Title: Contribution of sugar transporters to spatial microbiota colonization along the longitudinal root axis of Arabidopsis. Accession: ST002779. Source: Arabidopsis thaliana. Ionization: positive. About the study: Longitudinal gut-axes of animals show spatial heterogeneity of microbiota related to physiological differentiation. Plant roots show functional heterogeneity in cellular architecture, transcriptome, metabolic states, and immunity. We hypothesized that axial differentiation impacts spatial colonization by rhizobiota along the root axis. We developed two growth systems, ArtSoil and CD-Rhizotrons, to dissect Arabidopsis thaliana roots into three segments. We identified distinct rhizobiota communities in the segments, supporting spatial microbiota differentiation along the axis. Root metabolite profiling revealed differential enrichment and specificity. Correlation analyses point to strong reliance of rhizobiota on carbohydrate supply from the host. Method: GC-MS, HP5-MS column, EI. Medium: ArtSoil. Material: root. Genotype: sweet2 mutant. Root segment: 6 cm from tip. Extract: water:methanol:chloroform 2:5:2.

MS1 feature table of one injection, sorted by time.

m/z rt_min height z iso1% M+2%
129.0 6.31 4.8e3 - - -
116.0 6.31 2.2e3 - - -
145.0 6.32 2.7e3 - - -
105.0 6.35 9.1e3 - - -
120.0 6.35 3.5e3 - - -
95.0 6.36 1.3e3 - - -
177.0 6.37 1.1e4 1 20 10
133.0 6.37 9.6e3 - - -
161.0 6.37 5.6e3 1 20 11
81.0 6.37 2.8e3 - - -
205.0 6.37 9.4e3 1 24 -
157.0 6.38 2.1e3 1 17 -
207.0 6.39 4.0e3 1 25 29
281.0 6.39 1.4e3 - - -
111.1 6.40 2.1e3 - - -
173.1 6.44 5.0e3 1 15 -
66.9 6.45 2.4e3 - - -
145.0 6.45 6.5e3 - - -
83.1 6.45 4.1e3 - - -
129.0 6.45 3.2e3 - - -
201.1 6.46 1.1e4 1 16 6
117.0 6.46 7.1e3 - - -
160.1 6.46 5.9e3 1 16 10
98.1 6.46 4.5e3 - - -
144.0 6.46 3.6e3 - - -
154.0 6.50 4.3e3 1 19 27
170.0 6.52 1.0e4 1 14 5
119.9 6.52 3.5e3 - - -
144.0 6.52 1.3e3 - - -
102.0 6.52 2.0e3 - - -
288.0 6.52 1.7e3 1 19 -
217.0 6.52 4.5e3 1 25 9
155.0 6.57 1.8e3 - - -
154.0 6.57 8.2e3 - - -
156.2 6.60 1.5e3 - - -
159.0 6.62 1.0e4 - - -
145.1 6.62 1.0e4 - - -
129.0 6.62 7.3e3 - - -
143.0 6.62 5.6e3 - - -
160.0 6.62 5.0e3 - - -
109.1 6.62 4.5e3 - - -
111.0 6.62 4.1e3 - - -
173.0 6.62 3.2e3 1 21 -
144.0 6.62 2.4e3 - - -
157.0 6.62 1.4e3 - - -
117.0 6.62 1.1e4 - - -
187.1 6.62 8.5e3 - - -
115.0 6.62 6.7e3 - - -
67.0 6.62 3.4e3 - - -
95.0 6.62 2.1e3 - - -
161.0 6.62 1.4e3 - - -
188.0 6.63 2.1e3 - - -
155.1 6.63 1.3e3 - - -
99.1 6.64 5.5e3 - - -
98.1 6.64 4.7e3 - - -
170.2 6.64 2.0e3 - - -
112.1 6.64 4.4e3 - - -
136.0 6.65 7.6e3 1 12 -
244.0 6.67 7.7e3 1 19 12
151.0 6.67 4.4e3 - - -
151.9 6.67 1.9e3 - - -
274.0 6.67 1.5e3 - - -
83.0 6.68 4.4e3 - - -
61.0 6.68 4.1e3 - - -
112.1 6.68 5.6e3 - - -
89.0 6.68 5.3e3 - - -
111.1 6.68 4.3e3 - - -
145.0 6.68 1.3e3 - - -
82.0 6.68 2.0e3 - - -
190.1 6.69 4.7e3 - - -
100.0 6.69 3.2e3 - - -
218.1 6.69 3.1e3 1 21 -
68.1 6.69 1.4e3 - - -
191.0 6.69 2.2e3 - - -
94.0 6.69 1.9e3 - - -
114.0 6.69 1.4e3 - - -
70.1 6.69 7.6e3 - - -
85.1 6.70 1.2e4 - - -
113.1 6.70 4.0e3 - - -
170.1 6.70 1.4e3 - - -
84.1 6.70 6.1e3 - - -
204.0 6.70 2.1e3 - - -
71.1 6.78 8.3e3 - - -
155.0 6.79 2.0e3 - - -
183.0 6.83 1.4e3 - - -
145.1 6.83 1.7e3 - - -
120.0 6.85 1.8e3 - - -
197.9 6.85 1.7e3 - - -
214.0 6.85 4.6e3 - - -
278.1 6.86 3.4e3 1 27 14
225.0 6.86 6.2e3 1 23 18
240.0 6.86 5.7e3 1 21 11
332.0 6.86 3.5e3 1 34 17
221.0 6.86 2.9e3 - - -
205.0 6.86 2.7e3 - - -
151.0 6.86 1.6e3 - - -
155.0 6.86 6.1e3 1 18 13
88.0 6.86 2.9e3 - - -
103.0 6.87 6.4e3 - - -
204.0 6.87 3.5e3 - - -
104.0 6.87 1.8e3 - - -
176.0 6.87 2.8e3 - - -
105.1 6.87 4.6e3 - - -
67.0 6.88 9.1e3 - - -
81.1 6.88 8.6e3 - - -
123.1 6.88 7.5e3 - - -
141.1 6.88 7.0e3 - - -
94.1 6.88 6.2e3 - - -
112.0 6.88 4.7e3 - - -
111.1 6.88 4.4e3 - - -
93.0 6.88 4.4e3 - - -
108.0 6.88 3.8e3 - - -
140.1 6.88 3.4e3 - - -
121.1 6.88 3.0e3 - - -
124.1 6.88 1.0e4 1 17 -
122.1 6.88 1.0e4 - - -
138.1 6.88 9.0e3 - - -
95.0 6.88 8.8e3 - - -
80.1 6.88 6.2e3 - - -
68.1 6.88 5.5e3 - - -
101.0 6.88 3.5e3 - - -
114.1 6.88 2.6e3 - - -
109.0 6.88 2.4e3 - - -
65.0 6.88 2.3e3 - - -
168.1 6.88 1.5e3 - - -
100.0 6.88 2.3e3 - - -
325.1 6.92 6.3e3 1 30 22
265.0 6.92 3.0e3 1 27 -
248.9 6.92 2.0e3 1 26 -
207.0 6.92 4.1e3 1 24 -
193.0 6.92 1.6e3 - - -
228.0 6.93 3.9e3 1 21 -
129.0 6.93 1.9e3 - - -
96.1 6.94 1.1e4 - - -
124.1 6.94 1.0e4 1 14 -
81.1 6.94 9.1e3 - - -
122.0 6.94 8.5e3 - - -
138.1 6.94 8.5e3 - - -
67.1 6.94 8.2e3 - - -
141.1 6.94 7.6e3 - - -
95.0 6.94 7.3e3 - - -
80.0 6.94 6.8e3 - - -
94.1 6.94 6.1e3 - - -
98.1 6.94 5.1e3 - - -
93.0 6.94 4.4e3 - - -
108.0 6.94 3.7e3 - - -
101.0 6.94 3.4e3 - - -
121.0 6.94 3.2e3 - - -
140.1 6.94 3.0e3 - - -
65.0 6.94 1.9e3 - - -
123.1 6.95 6.6e3 - - -
68.1 6.95 5.4e3 - - -
112.1 6.95 5.3e3 - - -
111.1 6.95 4.1e3 - - -
182.0 6.97 2.5e3 - - -
168.0 6.97 1.9e3 - - -
113.1 6.98 8.1e3 - - -
171.0 6.99 8.9e3 1 13 -
68.1 6.99 7.2e3 - - -
212.1 6.99 6.2e3 1 24 5
220.1 6.99 4.7e3 - - -
195.0 6.99 3.0e3 - - -
161.0 6.99 2.0e3 - - -
167.0 6.99 1.8e3 - - -
144.0 6.99 1.7e3 - - -
180.9 6.99 1.4e3 - - -
240.0 6.99 1.3e3 - - -
210.0 6.99 9.2e3 - - -
143.0 6.99 4.6e3 - - -
114.0 6.99 4.6e3 - - -
109.0 6.99 4.3e3 - - -
99.0 6.99 3.3e3 - - -
156.0 6.99 3.2e3 - - -
185.0 6.99 3.0e3 - - -
206.0 6.99 1.7e3 - - -
159.0 6.99 1.3e3 - - -
102.0 7.00 2.7e3 - - -
120.0 7.00 2.5e3 - - -
158.0 7.00 1.7e3 - - -
196.0 7.00 1.5e3 - - -
175.0 7.00 2.0e3 - - -
190.0 7.01 2.6e3 - - -
218.9 7.01 1.3e3 - - -
145.0 7.01 1.8e3 - - -
173.0 7.01 1.5e3 1 22 -
95.0 7.03 2.2e3 - - -
125.0 7.04 6.9e3 - - -
169.0 7.04 4.1e3 - - -
225.0 7.04 3.6e3 - - -
205.0 7.04 1.7e3 - - -
221.0 7.04 1.8e3 - - -
65.0 7.07 1.3e3 - - -
150.0 7.08 7.9e3 - - -
151.0 7.08 1.9e3 - - -
121.9 7.08 1.8e3 - - -
92.0 7.08 1.6e3 - - -
111.0 7.08 1.6e3 - - -
66.9 7.10 1.9e3 - - -
151.0 7.12 6.0e3 - - -
137.0 7.12 1.8e3 - - -
